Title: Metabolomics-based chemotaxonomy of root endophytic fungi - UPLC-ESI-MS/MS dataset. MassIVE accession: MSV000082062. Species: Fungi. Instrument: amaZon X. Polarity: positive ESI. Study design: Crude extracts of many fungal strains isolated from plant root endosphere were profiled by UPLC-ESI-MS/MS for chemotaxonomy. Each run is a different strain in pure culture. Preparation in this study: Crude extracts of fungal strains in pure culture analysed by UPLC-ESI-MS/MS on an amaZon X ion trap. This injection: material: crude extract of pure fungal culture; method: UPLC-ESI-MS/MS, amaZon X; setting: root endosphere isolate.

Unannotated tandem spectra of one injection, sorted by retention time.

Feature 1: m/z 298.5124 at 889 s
[100.015,2]; [112.991,18]; [147.053,35]; [186.205,5]; [198.897,40]; [251.115,35]; [252.770,100]; [253.091,69]; [262.210,25]; [263.178,44]; [269.991,18]; [280.115,67]; [280.924,7]

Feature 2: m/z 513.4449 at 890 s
[211.108,10]; [233.140,11]; [255.105,100]; [256.126,20]; [257.152,5]; [283.222,12]; [288.085,16]; [323.281,8]; [327.115,22]; [328.182,6]; [345.803,7]; [350.079,7]; [352.054,8]; [363.427,6]; [378.039,11]; [382.264,16]; [390.080,7]; [397.265,7]; [423.428,6]; [469.369,9]; [477.387,7]; [480.369,6]; [493.299,8]; [494.207,6]; [495.031,7]; [496.446,18]; [511.285,38]; [511.617,6]

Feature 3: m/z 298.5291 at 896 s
[107.144,97]; [110.084,23]; [113.084,44]; [133.051,27]; [172.804,28]; [177.085,27]; [180.178,42]; [200.082,12]; [213.017,8]; [229.053,8]; [229.804,20]; [236.991,32]; [237.938,13]; [241.022,43]; [250.800,66]; [251.869,46]; [252.863,100]; [253.031,14]; [254.279,47]; [254.864,18]; [256.208,14]; [256.803,51]; [265.053,68]; [268.271,76]; [268.990,34]; [270.214,40]; [279.272,44]; [279.859,22]

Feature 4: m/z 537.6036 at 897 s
[195.165,2]; [197.122,13]; [213.080,5]; [214.220,2]; [255.112,100]; [256.135,10]; [293.095,2]; [335.928,2]; [381.991,2]; [385.209,3]; [441.177,4]; [475.097,2]; [479.439,2]; [490.366,2]; [491.409,5]; [492.357,2]; [497.229,27]; [509.358,2]; [521.327,3]; [535.319,3]

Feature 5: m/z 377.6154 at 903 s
[128.101,4]; [129.052,14]; [142.082,9]; [143.113,9]; [145.101,5]; [149.106,7]; [154.996,5]; [157.113,56]; [158.094,4]; [159.082,95]; [160.095,17]; [171.101,100]; [172.082,11]; [183.089,7]; [185.155,15]; [197.080,26]; [198.083,6]; [199.157,10]; [211.140,14]; [237.132,7]; [251.119,15]; [252.179,5]; [253.167,56]; [254.240,5]; [267.263,6]; [283.160,6]; [293.266,5]; [294.231,4]

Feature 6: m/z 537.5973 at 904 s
[197.123,10]; [213.051,8]; [255.122,100]; [281.118,10]; [298.254,9]; [324.083,7]; [331.148,6]; [381.171,8]; [401.368,10]; [408.262,8]; [419.219,15]; [425.184,11]; [437.210,8]; [471.233,7]; [477.394,19]; [478.341,11]; [479.389,9]; [491.211,7]; [491.398,8]; [493.042,9]; [493.285,6]; [496.334,7]; [497.254,25]; [501.454,7]; [519.110,9]; [520.489,6]; [521.354,8]; [528.269,6]

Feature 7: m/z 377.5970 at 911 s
[110.066,10]; [157.100,29]; [159.084,56]; [171.114,34]; [183.142,10]; [185.104,15]; [195.127,10]; [197.106,26]; [199.088,14]; [211.086,8]; [213.142,7]; [223.113,14]; [227.142,8]; [237.152,13]; [249.115,12]; [250.152,15]; [251.131,61]; [252.157,16]; [253.134,43]; [254.115,10]; [265.124,8]; [279.149,10]; [281.212,8]; [283.195,18]; [293.191,100]; [294.192,11]; [297.186,15]; [307.239,29]

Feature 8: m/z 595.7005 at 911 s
[213.055,4]; [255.120,35]; [256.087,3]; [271.134,28]; [272.099,3]; [313.154,100]; [314.129,11]; [540.303,3]; [551.239,2]; [561.405,3]

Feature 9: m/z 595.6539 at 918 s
[213.104,3]; [255.138,28]; [256.132,3]; [271.168,10]; [272.134,4]; [313.180,100]; [314.220,10]; [315.166,2]; [469.180,4]; [509.340,4]

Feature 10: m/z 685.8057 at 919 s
[309.022,10]; [331.369,10]; [381.241,9]; [405.228,20]; [417.022,8]; [430.051,10]; [451.289,10]; [511.218,9]; [515.360,10]; [599.243,10]; [604.178,9]; [621.491,15]; [625.348,8]; [631.275,10]; [640.287,70]; [641.377,25]; [649.773,10]; [660.910,10]; [666.386,15]; [668.153,8]; [668.371,38]; [679.391,27]; [679.960,11]; [680.394,26]; [680.870,18]; [681.487,43]; [682.247,18]; [683.324,100]

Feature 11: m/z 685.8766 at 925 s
[308.084,14]; [315.210,11]; [371.178,9]; [391.272,11]; [405.274,27]; [423.053,11]; [428.998,14]; [438.273,7]; [495.116,10]; [515.471,100]; [518.585,12]; [526.397,6]; [552.678,21]; [576.147,20]; [578.272,10]; [623.522,15]; [627.272,10]; [627.497,8]; [639.338,17]; [639.960,7]; [640.375,14]; [641.425,16]; [643.397,14]; [655.459,9]; [666.271,8]; [668.324,33]; [673.959,45]; [683.308,13]

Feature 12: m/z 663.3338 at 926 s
[336.152,6]; [405.204,5]; [449.280,2]; [489.326,9]; [490.333,2]; [495.250,38]; [496.295,17]; [549.333,9]; [551.286,93]; [552.273,36]; [607.327,100]; [608.263,29]

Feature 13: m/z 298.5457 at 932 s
[112.959,33]; [122.989,12]; [142.834,100]; [153.147,82]; [156.173,11]; [163.055,81]; [199.830,12]; [206.802,26]; [207.122,26]; [214.240,14]; [216.834,66]; [228.880,10]; [236.743,62]; [237.160,36]; [239.147,40]; [250.869,34]; [251.031,6]; [255.241,88]; [256.267,9]; [261.209,39]; [264.147,88]; [268.209,20]; [281.084,65]

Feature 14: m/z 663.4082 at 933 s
[218.112,2]; [335.131,2]; [336.148,19]; [337.148,5]; [354.239,2]; [405.194,5]; [449.274,5]; [481.229,2]; [489.382,3]; [495.259,33]; [496.211,16]; [543.299,4]; [544.413,3]; [549.289,24]; [550.295,10]; [551.288,100]; [551.807,2]; [552.293,28]; [607.310,99]; [608.297,30]; [661.374,3]

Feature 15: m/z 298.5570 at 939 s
[125.116,50]; [144.991,56]; [155.052,16]; [184.168,3]; [184.865,5]; [186.972,48]; [199.804,20]; [209.147,49]; [213.189,30]; [219.178,32]; [228.260,100]; [230.803,35]; [235.052,8]; [238.959,20]; [244.112,4]; [250.856,13]; [252.812,8]; [268.136,93]; [278.270,17]; [279.147,41]; [281.066,60]

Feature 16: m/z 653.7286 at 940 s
[210.106,2]; [214.004,2]; [271.096,8]; [313.142,43]; [314.129,5]; [315.121,3]; [317.166,15]; [329.180,31]; [330.184,4]; [370.068,2]; [371.224,100]; [372.265,21]; [373.179,5]; [390.247,3]; [413.222,2]; [415.211,2]; [480.301,2]; [540.679,2]

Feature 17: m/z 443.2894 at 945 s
[135.096,5]; [247.165,5]; [259.144,100]; [260.088,21]; [261.064,25]; [271.116,5]; [274.770,4]; [277.147,6]; [306.830,8]; [311.254,5]; [313.132,4]; [315.158,7]; [316.125,9]; [331.060,7]; [355.253,5]; [364.777,4]; [369.170,5]; [383.195,6]; [385.231,15]; [387.210,5]; [395.258,4]; [397.060,6]; [399.284,7]; [402.228,4]; [406.299,4]; [423.355,15]; [424.355,13]; [425.339,9]

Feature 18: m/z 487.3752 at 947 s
[235.123,11]; [261.105,10]; [263.983,10]; [265.140,11]; [285.151,10]; [305.122,81]; [315.030,20]; [340.143,16]; [359.145,11]; [367.362,10]; [405.200,10]; [424.992,10]; [427.267,11]; [429.348,43]; [439.263,10]; [440.196,10]; [441.235,29]; [443.286,29]; [445.250,100]; [446.209,21]; [447.268,10]; [455.364,12]; [467.418,13]; [468.407,22]; [469.162,20]; [470.200,14]; [471.290,32]; [485.293,34]

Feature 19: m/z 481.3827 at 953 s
[283.191,3]; [325.198,20]; [355.187,100]; [356.198,22]; [357.177,3]; [453.294,5]; [454.295,2]

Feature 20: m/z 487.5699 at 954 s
[203.129,13]; [231.077,18]; [242.961,11]; [264.097,13]; [287.045,11]; [297.361,11]; [305.111,100]; [306.101,20]; [344.121,14]; [358.292,10]; [367.236,35]; [387.079,16]; [400.189,14]; [402.317,11]; [406.486,13]; [414.178,17]; [415.366,12]; [429.332,27]; [430.161,13]; [438.253,11]; [441.261,16]; [442.211,10]; [445.269,65]; [446.140,14]; [469.192,11]; [469.432,11]; [470.335,30]; [471.108,13]

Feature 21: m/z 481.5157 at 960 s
[199.232,3]; [202.084,4]; [203.198,2]; [226.198,3]; [239.189,3]; [242.150,3]; [272.249,4]; [283.073,15]; [283.257,6]; [298.306,2]; [324.401,4]; [325.219,21]; [326.181,5]; [355.202,100]; [356.222,30]; [357.209,3]; [392.251,2]; [393.304,2]; [404.223,2]; [405.303,2]; [422.341,4]; [424.289,3]; [435.297,9]; [436.328,4]; [453.297,10]; [462.401,6]; [464.456,16]; [465.280,28]

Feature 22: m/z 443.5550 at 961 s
[204.914,18]; [243.048,16]; [261.070,68]; [309.250,18]; [311.375,18]; [315.177,21]; [324.334,17]; [331.149,19]; [337.115,20]; [365.125,19]; [374.271,17]; [379.397,22]; [385.292,100]; [387.088,16]; [393.304,23]; [396.195,18]; [397.259,18]; [397.463,20]; [399.205,43]; [403.157,26]; [408.116,20]; [423.960,19]; [424.352,42]; [425.045,17]; [425.321,32]; [426.354,21]; [427.306,39]; [434.304,19]

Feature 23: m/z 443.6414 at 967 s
[142.948,20]; [216.973,26]; [244.164,17]; [261.102,100]; [271.048,25]; [275.206,21]; [287.992,15]; [295.037,14]; [306.799,16]; [315.270,34]; [327.165,15]; [330.167,27]; [350.053,23]; [374.908,16]; [376.793,15]; [385.314,36]; [391.346,21]; [395.272,30]; [397.217,48]; [398.191,20]; [399.260,65]; [401.282,23]; [409.146,21]; [413.210,14]; [424.237,24]; [425.209,39]; [426.187,26]; [427.320,34]

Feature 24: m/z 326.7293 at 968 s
[156.153,3]; [158.903,4]; [159.083,4]; [186.232,100]; [187.178,12]; [198.998,3]; [217.022,5]; [231.063,2]; [251.092,3]; [253.093,2]; [261.053,2]; [265.085,5]; [270.230,2]; [273.115,4]; [278.086,4]; [278.753,4]; [282.116,4]; [283.153,3]; [284.201,3]; [285.117,3]; [289.053,2]; [299.022,2]

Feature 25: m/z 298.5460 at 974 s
[127.116,35]; [134.980,5]; [139.116,49]; [167.990,35]; [186.866,89]; [192.021,73]; [221.020,18]; [222.084,57]; [226.272,94]; [239.084,34]; [250.834,26]; [251.185,8]; [254.741,18]; [268.331,45]; [279.222,80]; [281.189,100]

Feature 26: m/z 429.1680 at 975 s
[143.033,6]; [217.108,10]; [261.135,18]; [295.167,10]; [299.128,8]; [301.100,18]; [309.257,51]; [310.217,18]; [311.291,100]; [315.066,14]; [329.141,8]; [331.153,7]; [343.290,5]; [347.220,8]; [366.084,8]; [369.225,16]; [371.288,16]; [372.194,6]; [381.319,9]; [385.229,9]; [387.206,23]; [388.223,9]; [391.298,6]; [392.431,8]; [409.209,20]; [410.268,27]; [411.260,13]; [427.451,14]

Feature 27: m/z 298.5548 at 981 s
[186.959,7]; [226.178,15]; [237.021,14]; [238.022,57]; [268.219,100]; [270.142,6]; [278.146,18]; [279.177,30]

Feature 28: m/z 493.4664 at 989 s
[171.044,2]; [239.237,4]; [269.113,15]; [321.137,2]; [381.250,100]; [382.280,15]; [383.292,2]; [413.395,2]; [425.728,2]; [447.321,3]; [449.311,2]; [472.320,3]; [473.423,2]; [484.334,3]

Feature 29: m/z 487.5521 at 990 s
[187.085,17]; [200.085,10]; [261.213,10]; [271.266,9]; [305.105,59]; [306.156,28]; [315.086,38]; [335.076,13]; [339.158,11]; [344.295,10]; [367.204,21]; [389.227,10]; [428.303,12]; [429.281,42]; [431.326,19]; [440.261,15]; [441.149,17]; [441.364,18]; [442.267,15]; [443.331,11]; [445.262,100]; [446.271,25]; [468.349,12]; [469.290,10]; [470.358,13]; [470.763,12]; [471.267,32]; [485.296,35]

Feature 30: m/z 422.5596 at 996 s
[134.106,45]; [135.094,5]; [146.929,3]; [148.129,11]; [170.083,3]; [195.106,8]; [210.155,2]; [252.161,2]; [296.194,14]; [297.265,2]; [321.113,10]; [322.217,13]; [323.237,3]; [336.261,100]; [337.226,41]; [338.247,7]; [341.265,3]; [350.360,6]; [351.198,2]; [377.045,2]; [377.257,3]; [378.245,3]; [403.297,3]; [405.298,3]

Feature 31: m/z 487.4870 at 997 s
[159.181,10]; [247.143,11]; [301.178,8]; [305.101,84]; [306.079,9]; [312.249,12]; [315.096,21]; [370.709,8]; [373.741,12]; [424.285,8]; [425.289,10]; [426.388,12]; [427.329,12]; [429.256,55]; [430.327,11]; [441.035,17]; [442.279,12]; [443.235,16]; [444.148,8]; [445.263,100]; [446.292,20]; [447.300,12]; [468.296,16]; [469.302,12]; [470.725,8]; [471.225,27]; [477.116,9]; [485.340,26]

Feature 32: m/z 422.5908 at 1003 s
[134.105,24]; [135.124,2]; [148.089,10]; [296.214,6]; [322.263,9]; [323.216,3]; [336.269,100]; [337.317,26]; [338.231,4]; [350.261,8]; [351.327,7]; [377.254,3]

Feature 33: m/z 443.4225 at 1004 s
[170.035,20]; [202.962,13]; [238.038,14]; [245.022,20]; [260.125,17]; [261.078,100]; [271.132,37]; [272.068,11]; [295.289,12]; [296.241,11]; [305.134,16]; [315.163,24]; [319.085,17]; [337.118,19]; [342.241,12]; [367.321,11]; [385.290,31]; [397.355,33]; [399.087,29]; [400.681,12]; [403.131,38]; [406.116,13]; [407.402,13]; [413.179,12]; [424.302,30]; [425.325,32]; [427.281,15]; [441.299,14]

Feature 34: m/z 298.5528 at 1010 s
[100.024,14]; [125.147,19]; [186.979,3]; [200.006,71]; [210.826,8]; [211.122,7]; [214.084,55]; [219.178,16]; [243.146,33]; [245.209,30]; [252.021,28]; [253.303,33]; [256.272,100]; [266.116,28]; [270.057,28]; [270.236,12]; [279.303,26]; [280.842,7]

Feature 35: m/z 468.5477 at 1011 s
[149.115,18]; [239.050,23]; [283.183,36]; [296.212,25]; [308.303,98]; [309.163,22]; [309.367,23]; [311.016,20]; [324.322,61]; [337.123,28]; [338.326,25]; [339.181,42]; [350.356,77]; [351.280,29]; [352.383,39]; [354.298,46]; [355.069,33]; [366.360,43]; [380.312,100]; [381.395,37]; [409.401,25]; [410.379,35]; [412.767,18]; [422.346,22]; [426.306,21]; [438.418,60]; [439.414,31]; [451.248,49]

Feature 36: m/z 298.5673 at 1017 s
[100.110,47]; [185.053,52]; [213.053,35]; [227.991,32]; [239.113,8]; [242.053,28]; [252.198,2]; [254.197,42]; [255.209,78]; [262.275,100]; [262.960,40]; [266.834,23]; [270.886,80]; [279.151,26]

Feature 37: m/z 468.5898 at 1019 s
[155.045,9]; [239.130,11]; [283.159,18]; [308.335,42]; [324.285,20]; [326.148,16]; [337.178,12]; [339.128,25]; [350.232,13]; [353.329,10]; [354.313,27]; [354.997,11]; [366.363,26]; [367.349,10]; [368.360,14]; [380.339,100]; [381.331,28]; [382.470,11]; [410.409,35]; [411.322,9]; [421.319,10]; [422.271,14]; [426.340,28]; [433.281,12]; [438.447,16]; [439.240,11]; [451.237,28]; [452.241,13]

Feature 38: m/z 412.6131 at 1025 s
[126.110,23]; [162.000,15]; [163.106,11]; [190.077,41]; [217.053,13]; [275.224,16]; [280.268,35]; [283.008,17]; [283.208,18]; [284.195,54]; [296.341,41]; [301.088,32]; [308.371,100]; [309.291,45]; [324.241,21]; [336.340,13]; [338.311,19]; [348.408,24]; [351.118,13]; [354.314,42]; [355.378,19]; [366.351,74]; [367.307,31]; [383.153,14]; [393.290,30]; [394.376,30]; [395.171,30]; [395.352,17]

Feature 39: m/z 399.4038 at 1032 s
[147.128,19]; [189.095,20]; [199.006,67]; [217.027,19]; [231.096,21]; [240.178,21]; [242.184,20]; [256.232,22]; [270.157,20]; [283.281,24]; [299.096,100]; [300.240,19]; [311.211,43]; [315.976,20]; [327.312,29]; [335.040,34]; [340.336,25]; [341.233,79]; [342.304,20]; [349.275,18]; [352.270,18]; [353.213,50]; [355.133,30]; [371.228,21]; [380.251,41]; [381.250,49]; [382.336,18]; [383.278,38]

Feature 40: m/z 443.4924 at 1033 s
[175.016,23]; [217.096,14]; [261.110,100]; [272.161,14]; [274.966,16]; [287.163,20]; [292.206,14]; [306.813,25]; [308.798,13]; [309.242,22]; [311.321,32]; [315.138,22]; [323.246,14]; [369.347,14]; [381.354,17]; [385.249,19]; [397.189,34]; [399.190,26]; [403.163,14]; [407.308,14]; [415.264,14]; [424.200,16]; [425.314,29]; [426.288,15]; [426.768,20]; [427.239,23]; [428.308,13]; [441.305,40]

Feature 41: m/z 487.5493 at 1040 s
[301.142,12]; [305.112,93]; [306.051,12]; [309.209,8]; [315.228,22]; [346.150,8]; [366.303,9]; [367.219,9]; [405.836,8]; [427.958,9]; [428.268,9]; [429.318,20]; [430.322,14]; [431.144,9]; [441.331,16]; [444.275,14]; [445.244,100]; [446.277,24]; [447.277,8]; [465.242,9]; [467.239,14]; [469.233,16]; [470.373,9]; [471.249,27]; [473.931,8]; [477.919,12]; [485.153,8]; [485.418,12]

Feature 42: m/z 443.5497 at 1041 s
[224.050,16]; [226.892,12]; [258.993,15]; [261.088,100]; [271.137,18]; [275.215,18]; [301.193,15]; [306.833,30]; [309.280,12]; [311.260,16]; [315.143,27]; [316.022,15]; [323.370,11]; [374.875,9]; [383.195,10]; [385.233,30]; [387.251,21]; [395.259,11]; [397.025,10]; [397.350,13]; [399.276,27]; [415.200,22]; [424.254,12]; [425.187,45]; [426.148,11]; [427.253,20]; [435.308,21]; [441.319,37]

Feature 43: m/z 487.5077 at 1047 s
[158.178,14]; [195.963,14]; [207.014,13]; [213.068,12]; [217.209,12]; [244.079,16]; [264.180,16]; [299.162,17]; [305.108,79]; [319.127,24]; [337.166,14]; [339.203,15]; [344.116,13]; [344.745,12]; [371.247,17]; [420.799,19]; [427.283,14]; [429.394,47]; [431.184,18]; [441.244,38]; [443.176,15]; [445.264,100]; [446.313,13]; [453.230,13]; [469.229,22]; [470.376,12]; [471.283,28]; [476.084,13]

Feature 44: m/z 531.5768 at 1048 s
[292.066,7]; [309.835,9]; [336.866,7]; [349.128,100]; [350.147,10]; [362.916,39]; [369.290,7]; [394.877,7]; [401.101,8]; [403.267,20]; [412.261,8]; [445.734,8]; [449.161,9]; [451.435,12]; [473.214,24]; [473.422,10]; [483.287,13]; [484.303,7]; [485.241,14]; [485.563,13]; [487.382,8]; [489.310,33]; [512.337,16]; [513.417,28]; [514.419,11]; [515.325,38]; [516.180,15]; [529.448,18]

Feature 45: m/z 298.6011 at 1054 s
[133.082,13]; [148.173,15]; [170.958,17]; [186.980,37]; [198.959,41]; [214.960,39]; [239.116,33]; [252.116,60]; [252.844,100]; [253.124,56]; [254.240,46]; [255.967,67]; [257.148,25]; [261.085,83]; [263.175,13]; [268.239,14]; [270.084,72]; [271.022,91]; [273.709,61]; [277.146,29]; [279.146,19]; [280.209,29]; [281.084,29]; [283.021,23]

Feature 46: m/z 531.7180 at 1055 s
[195.169,20]; [247.157,19]; [343.043,25]; [349.128,100]; [350.115,23]; [359.213,20]; [365.092,23]; [411.280,76]; [415.241,19]; [450.835,21]; [452.265,24]; [473.249,34]; [476.262,24]; [484.360,29]; [485.197,49]; [486.219,22]; [487.146,23]; [488.355,20]; [489.288,63]; [509.882,21]; [510.987,29]; [512.006,27]; [513.342,36]; [514.326,33]; [515.180,42]; [515.365,21]; [521.630,19]; [529.397,28]

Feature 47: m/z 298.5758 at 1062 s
[107.085,43]; [184.865,63]; [186.866,71]; [201.209,85]; [243.178,35]; [250.803,53]; [251.243,28]; [252.272,33]; [252.864,34]; [256.740,71]; [263.149,42]; [271.178,100]; [274.721,44]; [280.054,98]; [280.932,35]; [281.117,72]; [288.084,56]

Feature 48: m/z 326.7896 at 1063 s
[147.031,5]; [158.889,6]; [184.221,8]; [186.205,100]; [187.200,7]; [198.940,7]; [209.092,7]; [211.090,6]; [229.115,7]; [232.942,9]; [237.081,7]; [241.084,9]; [245.087,5]; [250.116,6]; [259.118,5]; [265.133,12]; [277.116,4]; [278.210,10]; [285.091,8]; [289.066,5]; [292.116,7]; [293.163,5]; [299.147,7]; [301.768,7]; [304.874,7]; [305.263,6]; [305.934,6]; [307.139,7]

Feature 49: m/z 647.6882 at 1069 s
[235.069,10]; [291.024,9]; [329.167,12]; [337.336,3]; [347.173,11]; [385.208,26]; [386.170,7]; [403.244,4]; [423.208,5]; [441.300,100]; [442.279,28]; [479.161,4]; [527.232,5]; [535.366,11]; [559.898,3]; [583.461,3]; [591.348,51]; [592.332,20]; [593.361,4]; [598.949,3]; [601.367,3]; [617.302,4]; [628.015,4]; [628.772,5]; [629.514,4]; [630.282,3]; [639.553,3]; [645.737,4]

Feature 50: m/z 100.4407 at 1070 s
[100.121,86]; [100.578,100]

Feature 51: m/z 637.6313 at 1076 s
[301.157,100]; [303.236,47]; [318.199,26]; [334.219,36]; [335.192,55]; [337.232,22]; [349.940,29]; [357.185,99]; [358.111,27]; [359.159,83]; [372.241,23]; [483.292,32]; [553.275,31]; [567.272,39]; [574.097,40]; [574.803,30]; [584.470,27]; [591.255,25]; [598.272,23]; [611.678,24]; [618.365,36]; [618.932,24]; [619.274,25]; [620.475,37]; [621.240,29]; [623.096,52]; [625.997,32]; [626.960,46]
